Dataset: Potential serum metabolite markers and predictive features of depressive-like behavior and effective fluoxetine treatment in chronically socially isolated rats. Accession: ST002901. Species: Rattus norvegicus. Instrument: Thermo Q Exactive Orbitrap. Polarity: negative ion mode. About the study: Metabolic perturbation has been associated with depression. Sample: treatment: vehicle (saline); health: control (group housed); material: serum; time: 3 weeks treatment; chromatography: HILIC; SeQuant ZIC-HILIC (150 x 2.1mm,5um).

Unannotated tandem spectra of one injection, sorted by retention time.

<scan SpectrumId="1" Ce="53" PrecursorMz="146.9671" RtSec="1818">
<mz>61.9882 89.0252</mz>
<rel_int>1000 39</rel_int>
</scan>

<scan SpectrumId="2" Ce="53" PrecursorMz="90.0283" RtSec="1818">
<mz>50.3458 50.3977 51.3373 59.0005 67.4070 78.0568 90.0286</mz>
<rel_int>120 121 114 136 147 150 1000</rel_int>
</scan>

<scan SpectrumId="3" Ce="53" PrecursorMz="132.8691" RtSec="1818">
<mz>60.1015 63.9411 64.6050 64.6731 91.9727 132.8694</mz>
<rel_int>519 571 492 483 687 1000</rel_int>
</scan>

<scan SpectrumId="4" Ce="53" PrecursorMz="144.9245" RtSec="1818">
<mz>67.3581 98.5386 115.2981</mz>
<rel_int>1000 868 954</rel_int>
</scan>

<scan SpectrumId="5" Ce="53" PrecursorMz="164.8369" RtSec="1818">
<mz>64.5337 65.2020 73.4556 73.8687 90.6903 143.5693</mz>
<rel_int>849 893 838 817 875 1000</rel_int>
</scan>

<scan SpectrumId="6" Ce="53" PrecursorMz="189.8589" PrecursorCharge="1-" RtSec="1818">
<mz>63.6254 94.4641 97.1754 161.7705</mz>
<rel_int>791 929 909 1000</rel_int>
</scan>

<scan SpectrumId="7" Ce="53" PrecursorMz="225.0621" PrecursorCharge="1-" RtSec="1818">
<mz>55.4424 81.8318 91.9738 121.0705 124.8297 175.5560</mz>
<rel_int>403 538 1000 483 491 530</rel_int>
</scan>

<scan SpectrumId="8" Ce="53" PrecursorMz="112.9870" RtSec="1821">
<mz>68.9958 71.0236 75.9953 88.9440 104.8668 108.1493 111.0126</mz>
<rel_int>1000 364 352 395 383 399 405</rel_int>
</scan>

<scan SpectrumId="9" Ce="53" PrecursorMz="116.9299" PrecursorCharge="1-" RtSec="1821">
<mz>69.0594 72.7024 80.6698</mz>
<rel_int>1000 831 847</rel_int>
</scan>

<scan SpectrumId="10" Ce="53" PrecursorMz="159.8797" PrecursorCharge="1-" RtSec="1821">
<mz>51.5625 62.3516 81.8029 100.6499 119.8870</mz>
<rel_int>793 811 840 810 1000</rel_int>
</scan>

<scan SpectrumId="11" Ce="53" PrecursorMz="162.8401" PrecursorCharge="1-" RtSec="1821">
<mz>55.8432 73.0204 73.6067 78.6832 102.8815 123.3697 128.5141</mz>
<rel_int>696 727 744 868 797 1000 840</rel_int>
</scan>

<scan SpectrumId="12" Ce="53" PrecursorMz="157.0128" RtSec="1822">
<mz>54.2940 54.8694 88.4796 104.8495</mz>
<rel_int>922 882 1000 931</rel_int>
</scan>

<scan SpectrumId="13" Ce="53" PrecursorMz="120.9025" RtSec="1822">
<mz>52.7129 55.5835 61.5214 64.9051 67.1718 73.8914 118.2780</mz>
<rel_int>912 793 868 811 759 864 1000</rel_int>
</scan>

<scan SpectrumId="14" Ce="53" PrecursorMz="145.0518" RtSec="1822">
<mz>67.2961 94.0934 94.1116 96.7866 101.4577 122.8410</mz>
<rel_int>835 908 907 943 989 1000</rel_int>
</scan>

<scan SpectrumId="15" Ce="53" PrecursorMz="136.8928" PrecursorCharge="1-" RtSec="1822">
<mz>93.0357 100.0247 122.8928 136.8927</mz>
<rel_int>597 458 600 1000</rel_int>
</scan>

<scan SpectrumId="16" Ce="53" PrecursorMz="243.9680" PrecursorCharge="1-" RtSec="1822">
<mz>64.6360 75.5410 92.9984 99.9268 103.1731 113.9443 116.8202 123.4920 179.7632</mz>
<rel_int>385 416 379 1000 385 366 402 406 431</rel_int>
</scan>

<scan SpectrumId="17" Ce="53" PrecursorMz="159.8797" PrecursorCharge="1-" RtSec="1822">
<mz>51.5855 52.9845 57.0911 90.5361 91.9744 107.1537</mz>
<rel_int>791 625 643 851 1000 856</rel_int>
</scan>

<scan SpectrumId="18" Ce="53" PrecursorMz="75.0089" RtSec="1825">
<mz>50.1977 54.4607 56.4271 58.2448 63.8426 64.9193 71.5193 75.0089</mz>
<rel_int>347 305 313 338 352 361 394 1000</rel_int>
</scan>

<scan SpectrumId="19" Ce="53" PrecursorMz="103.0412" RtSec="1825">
<mz>53.0883 59.0138 67.2606 70.5486 90.2088</mz>
<rel_int>783 821 754 799 1000</rel_int>
</scan>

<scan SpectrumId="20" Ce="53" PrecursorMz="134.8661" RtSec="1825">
<mz>91.9745 99.9265 134.8665</mz>
<rel_int>496 567 1000</rel_int>
</scan>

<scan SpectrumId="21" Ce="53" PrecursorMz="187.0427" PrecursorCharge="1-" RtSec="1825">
<mz>54.3625 68.4285 80.3545 115.0219 149.5984 159.2683 167.1583 179.5809 184.3103 187.0417</mz>
<rel_int>475 501 483 1000 564 593 627 712 674 797</rel_int>
</scan>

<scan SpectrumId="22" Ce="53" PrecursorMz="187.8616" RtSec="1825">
<mz>61.9882 94.9781 120.8637 141.8695 162.1086</mz>
<rel_int>969 896 843 1000 967</rel_int>
</scan>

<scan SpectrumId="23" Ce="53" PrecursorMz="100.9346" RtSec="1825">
<mz>50.1920 51.7152 53.3325</mz>
<rel_int>739 816 1000</rel_int>
</scan>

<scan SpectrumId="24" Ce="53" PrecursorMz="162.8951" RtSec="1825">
<mz>57.1357 68.5082 74.7946 89.1050 90.5849 91.9723 101.5469</mz>
<rel_int>789 802 967 875 994 1000 878</rel_int>
</scan>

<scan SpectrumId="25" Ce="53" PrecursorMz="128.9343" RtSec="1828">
<mz>52.7291 53.4286 67.0295 89.4641</mz>
<rel_int>864 786 1000 962</rel_int>
</scan>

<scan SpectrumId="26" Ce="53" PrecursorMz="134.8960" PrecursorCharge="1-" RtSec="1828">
<mz>91.9761 99.9268 123.0201 134.8960</mz>
<rel_int>183 313 232 1000</rel_int>
</scan>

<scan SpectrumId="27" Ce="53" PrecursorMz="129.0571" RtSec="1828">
<mz>56.8826 88.7083 121.9475</mz>
<rel_int>614 684 1000</rel_int>
</scan>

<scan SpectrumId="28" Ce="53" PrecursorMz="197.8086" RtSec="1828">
<mz>57.2781 60.1969 72.1944 128.0072 162.8405 197.8091</mz>
<rel_int>300 329 364 337 1000 517</rel_int>
</scan>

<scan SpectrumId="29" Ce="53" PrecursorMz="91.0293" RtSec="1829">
<mz>55.5126 59.2670 64.1221 66.0986 79.8411 87.3074 87.6862</mz>
<rel_int>807 863 809 836 803 846 1000</rel_int>
</scan>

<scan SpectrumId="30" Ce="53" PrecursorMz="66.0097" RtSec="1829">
<mz>61.9764 66.0097</mz>
<rel_int>64 1000</rel_int>
</scan>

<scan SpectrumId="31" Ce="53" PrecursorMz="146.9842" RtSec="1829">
<mz>54.2513 61.9883 111.6086</mz>
<rel_int>33 1000 50</rel_int>
</scan>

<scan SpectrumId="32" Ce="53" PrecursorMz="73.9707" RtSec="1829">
<mz>55.2604 56.9058 63.0197</mz>
<rel_int>829 806 1000</rel_int>
</scan>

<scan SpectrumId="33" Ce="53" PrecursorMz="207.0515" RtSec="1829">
<mz>76.0793 91.9755 154.9511 160.1876</mz>
<rel_int>711 1000 740 753</rel_int>
</scan>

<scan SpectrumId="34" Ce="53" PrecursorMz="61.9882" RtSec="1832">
<mz>61.9882</mz>
<rel_int>1000</rel_int>
</scan>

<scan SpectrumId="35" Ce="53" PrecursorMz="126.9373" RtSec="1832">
<mz>72.0345 82.9464 95.8737 101.0582</mz>
<rel_int>696 1000 798 660</rel_int>
</scan>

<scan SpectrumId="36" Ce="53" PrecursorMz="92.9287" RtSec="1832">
<mz>65.0145 65.9987 92.9290</mz>
<rel_int>705 563 1000</rel_int>
</scan>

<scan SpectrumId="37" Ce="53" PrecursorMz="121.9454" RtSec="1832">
<mz>55.5452 61.4905 61.9882 62.1846 78.2823 119.5266</mz>
<rel_int>130 121 1000 130 137 147</rel_int>
</scan>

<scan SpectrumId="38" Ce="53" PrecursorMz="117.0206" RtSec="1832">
<mz>51.0007 73.0298 99.9267 105.0716</mz>
<rel_int>156 224 1000 146</rel_int>
</scan>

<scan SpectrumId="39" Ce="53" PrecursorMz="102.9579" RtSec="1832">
<mz>52.7970 67.1054 68.2942 69.6411 70.0458</mz>
<rel_int>925 930 951 1000 860</rel_int>
</scan>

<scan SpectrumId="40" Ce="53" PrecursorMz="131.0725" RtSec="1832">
<mz>61.7142 64.3580 67.8030 85.0664 91.8290 117.7084</mz>
<rel_int>749 740 863 1000 854 927</rel_int>
</scan>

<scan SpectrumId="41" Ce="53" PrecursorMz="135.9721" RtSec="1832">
<mz>57.4186 64.9373 80.2394 91.9762</mz>
<rel_int>776 850 942 1000</rel_int>
</scan>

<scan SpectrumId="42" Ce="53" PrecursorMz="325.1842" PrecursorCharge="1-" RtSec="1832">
<mz>79.9577 103.0163 119.0515 183.0132 245.0666 325.1818</mz>
<rel_int>692 451 484 1000 526 851</rel_int>
</scan>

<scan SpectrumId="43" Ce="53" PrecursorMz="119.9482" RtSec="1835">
<mz>52.0708 61.9883 62.1972 97.2325 102.8945</mz>
<rel_int>45 1000 45 47 58</rel_int>
</scan>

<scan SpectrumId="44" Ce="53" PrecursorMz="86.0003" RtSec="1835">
<mz>55.1254 57.8043 61.9586 82.4239 86.0001</mz>
<rel_int>281 292 369 323 1000</rel_int>
</scan>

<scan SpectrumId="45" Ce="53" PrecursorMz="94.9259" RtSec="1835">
<mz>57.0248 71.8097 75.3912 78.4817 80.5694 94.9256</mz>
<rel_int>469 605 504 574 554 1000</rel_int>
</scan>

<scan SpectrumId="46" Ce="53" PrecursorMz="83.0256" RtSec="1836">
<mz>62.2448 83.0257</mz>
<rel_int>258 1000</rel_int>
</scan>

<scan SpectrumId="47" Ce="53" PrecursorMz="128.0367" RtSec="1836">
<mz>52.3548 54.5600 55.8424 60.6968 67.2632 69.2748 69.7018 97.2380 128.0367</mz>
<rel_int>462 490 480 576 464 539 664 522 1000</rel_int>
</scan>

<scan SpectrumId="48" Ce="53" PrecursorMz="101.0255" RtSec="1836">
<mz>65.7884 66.0507 76.2231</mz>
<rel_int>926 953 1000</rel_int>
</scan>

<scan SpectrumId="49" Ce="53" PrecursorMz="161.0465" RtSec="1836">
<mz>50.2706 52.1892 76.3966 80.6505 96.1066</mz>
<rel_int>817 767 942 975 1000</rel_int>
</scan>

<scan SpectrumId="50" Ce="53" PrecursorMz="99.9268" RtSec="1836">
<mz>50.7154 57.1582 82.5755</mz>
<rel_int>803 747 1000</rel_int>
</scan>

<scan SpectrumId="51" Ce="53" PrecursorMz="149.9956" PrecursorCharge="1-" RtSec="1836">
<mz>51.3838 51.7713 54.2702 54.8127 76.5036 82.4908 86.3819 99.7179 142.2557</mz>
<rel_int>642 664 638 799 1000 758 846 845 928</rel_int>
</scan>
